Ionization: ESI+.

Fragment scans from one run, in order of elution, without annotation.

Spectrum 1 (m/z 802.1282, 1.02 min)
mz | rel_int
151.0264 | 79
181.0820 | 1000
182.0833 | 90
183.0999 | 282
341.0413 | 74
440.5194 | 77
442.9070 | 82
555.9810 | 79
568.9639 | 82
644.0184 | 161

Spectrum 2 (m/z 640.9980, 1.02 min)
mz | rel_int
182.9634 | 563
223.9886 | 491
277.0303 | 491
300.9844 | 473
308.1007 | 527
394.9629 | 491
417.1610 | 473
474.9933 | 600
602.0131 | 673
640.9910 | 1000

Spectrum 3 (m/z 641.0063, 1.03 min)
mz | rel_int
172.0386 | 286
311.9781 | 181
312.7904 | 181
449.9940 | 257
452.0500 | 238
509.9434 | 238
546.4590 | 248
559.8862 | 200
602.0251 | 647
641.0091 | 1000

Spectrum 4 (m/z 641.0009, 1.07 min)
mz | rel_int
247.9333 | 344
338.9281 | 333
389.9581 | 260
510.0326 | 292
510.4713 | 292
550.4841 | 260
579.1514 | 469
602.0309 | 802
623.0488 | 260
641.0103 | 1000

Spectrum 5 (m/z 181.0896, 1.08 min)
mz | rel_int
97.9683 | 432
123.0939 | 412
131.9663 | 589
134.9427 | 471
147.0813 | 432
159.9531 | 392
159.9742 | 1000
164.9821 | 530

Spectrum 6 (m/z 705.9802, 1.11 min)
mz | rel_int
457.4992 | 80
468.8290 | 73
540.9413 | 80
581.9851 | 73
602.0219 | 80
605.3646 | 75
622.0309 | 131
629.4617 | 75
644.0119 | 1000
705.9820 | 126

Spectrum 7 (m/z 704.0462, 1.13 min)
mz | rel_int
511.9144 | 82
528.9664 | 82
575.5104 | 71
602.0272 | 103
602.0938 | 92
641.0151 | 66
644.0071 | 1000
644.9066 | 92
645.0123 | 234
646.0126 | 116

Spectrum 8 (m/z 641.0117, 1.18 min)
mz | rel_int
332.9973 | 608
423.9980 | 652
432.9867 | 543
441.4947 | 761
471.0127 | 739
522.0223 | 565
544.9550 | 587
581.9965 | 782
602.0352 | 1000
637.9717 | 804

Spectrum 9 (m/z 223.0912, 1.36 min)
mz | rel_int
133.0082 | 63
141.9549 | 109
144.9814 | 73
163.0798 | 79
180.0178 | 53
181.9787 | 73
223.0942 | 1000

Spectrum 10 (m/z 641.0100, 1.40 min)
mz | rel_int
307.0843 | 212
433.0054 | 271
435.9629 | 212
492.0068 | 237
501.9992 | 186
532.0215 | 271
539.9339 | 220
541.7996 | 186
602.0213 | 322
641.0024 | 1000

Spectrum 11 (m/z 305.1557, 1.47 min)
mz | rel_int
111.0300 | 865
123.1071 | 1000
135.0052 | 757
137.0382 | 487
234.0955 | 541
248.9096 | 703
281.9594 | 459
282.9146 | 432
290.8967 | 487
303.1263 | 541

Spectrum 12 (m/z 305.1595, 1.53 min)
mz | rel_int
137.0486 | 96
138.0592 | 75
165.1314 | 78
174.9725 | 68
232.1387 | 55
243.0820 | 92
270.9532 | 68
297.0872 | 96
303.1516 | 140
305.1574 | 1000

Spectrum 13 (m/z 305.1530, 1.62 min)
mz | rel_int
95.0577 | 70
137.0587 | 143
197.9185 | 73
214.9634 | 61
252.9499 | 79
262.9837 | 79
271.9804 | 73
276.0354 | 73
303.1381 | 120
305.1562 | 1000

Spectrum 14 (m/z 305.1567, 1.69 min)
mz | rel_int
179.0717 | 46
185.0155 | 48
207.0424 | 33
213.1131 | 45
223.0331 | 43
226.8876 | 38
255.8782 | 38
274.1061 | 40
289.0556 | 57
305.1594 | 1000

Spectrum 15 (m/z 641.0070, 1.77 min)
mz | rel_int
167.0682 | 684
377.0645 | 561
378.9815 | 456
395.0547 | 526
475.2608 | 561
499.9277 | 579
515.0859 | 544
538.0629 | 526
602.0212 | 1000
622.0308 | 667

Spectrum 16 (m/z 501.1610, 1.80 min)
mz | rel_int
174.9948 | 78
185.0800 | 72
203.0585 | 75
257.1424 | 134
300.0462 | 106
312.9236 | 103
366.0147 | 81
394.0740 | 91
474.0522 | 100
501.1605 | 1000

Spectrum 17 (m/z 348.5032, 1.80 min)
mz | rel_int
85.0269 | 83
139.0429 | 89
139.0607 | 86
153.0558 | 537
154.0609 | 121
185.0793 | 1000
186.0858 | 330
219.0580 | 89
261.0570 | 74
268.0646 | 68

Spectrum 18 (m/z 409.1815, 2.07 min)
mz | rel_int
167.0692 | 472
195.1189 | 509
207.0502 | 453
221.0219 | 585
246.9702 | 490
309.0135 | 604
365.1450 | 641
391.1999 | 1000
407.1109 | 755
407.1942 | 981

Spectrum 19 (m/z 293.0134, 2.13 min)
mz | rel_int
120.0821 | 66
184.1448 | 90
191.0114 | 58
208.9749 | 85
222.0818 | 71
235.0510 | 99
238.0767 | 66
270.0506 | 68
277.1337 | 74
293.0110 | 1000

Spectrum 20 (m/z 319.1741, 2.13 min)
mz | rel_int
122.9147 | 76
174.1000 | 55
200.9571 | 58
203.1109 | 73
239.0928 | 70
239.9946 | 64
252.0342 | 58
274.9599 | 55
317.1544 | 64
319.1746 | 1000

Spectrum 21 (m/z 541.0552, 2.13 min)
mz | rel_int
156.0103 | 665
175.0855 | 54
269.0863 | 83
271.0324 | 1000
290.0162 | 70
344.9989 | 61
409.0851 | 63
462.0001 | 63
499.9513 | 102
539.2753 | 68

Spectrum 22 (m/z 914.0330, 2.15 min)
mz | rel_int
156.0056 | 97
293.0121 | 1000
294.0093 | 109
295.0129 | 190
295.0565 | 97
311.0205 | 109
457.1248 | 93
556.9778 | 131
621.0524 | 103
813.0959 | 109

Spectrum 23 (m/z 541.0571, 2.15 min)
mz | rel_int
156.0080 | 391
157.0105 | 74
267.1203 | 108
271.0302 | 1000
272.0305 | 73
273.0309 | 99
273.0633 | 58
283.1434 | 110
356.9996 | 60
539.2917 | 65

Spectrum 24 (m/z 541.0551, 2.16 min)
mz | rel_int
156.0104 | 230
267.1214 | 35
271.0310 | 1000
272.0321 | 119

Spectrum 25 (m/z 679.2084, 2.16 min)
mz | rel_int
312.1910 | 107
344.9938 | 89
349.0493 | 95
363.0002 | 89
367.4246 | 101
408.2595 | 104
409.1849 | 1000
410.1887 | 373
532.7541 | 98
645.5030 | 180

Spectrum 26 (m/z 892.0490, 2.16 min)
mz | rel_int
156.0112 | 202
265.9421 | 38
271.0307 | 479
272.0444 | 44
331.9545 | 52
393.9754 | 35
477.9911 | 80
540.0135 | 37
622.0280 | 1000
623.0357 | 203

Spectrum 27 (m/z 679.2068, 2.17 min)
mz | rel_int
139.0739 | 57
222.0822 | 71
228.0569 | 51
363.0215 | 52
409.1817 | 1000
410.1859 | 178
410.2245 | 125
533.0239 | 57
549.3170 | 55
646.9805 | 51

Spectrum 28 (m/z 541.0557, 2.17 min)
mz | rel_int
108.0440 | 78
156.0109 | 388
157.0141 | 44
158.0041 | 71
197.9413 | 48
271.0315 | 1000
272.0345 | 302
273.0317 | 141
393.9364 | 50
503.4347 | 45

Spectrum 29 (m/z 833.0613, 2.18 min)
mz | rel_int
271.0291 | 128
293.0133 | 1000
294.0166 | 157
295.0065 | 47
326.9950 | 66
491.0985 | 49
511.4576 | 43
563.0423 | 313
564.0352 | 55
828.9905 | 55

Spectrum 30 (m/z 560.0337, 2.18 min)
mz | rel_int
156.0128 | 75
271.0305 | 183
290.9368 | 62
293.0126 | 1000
294.0199 | 103
294.9969 | 80
311.0245 | 93
345.0048 | 65
363.0133 | 64
474.4989 | 60
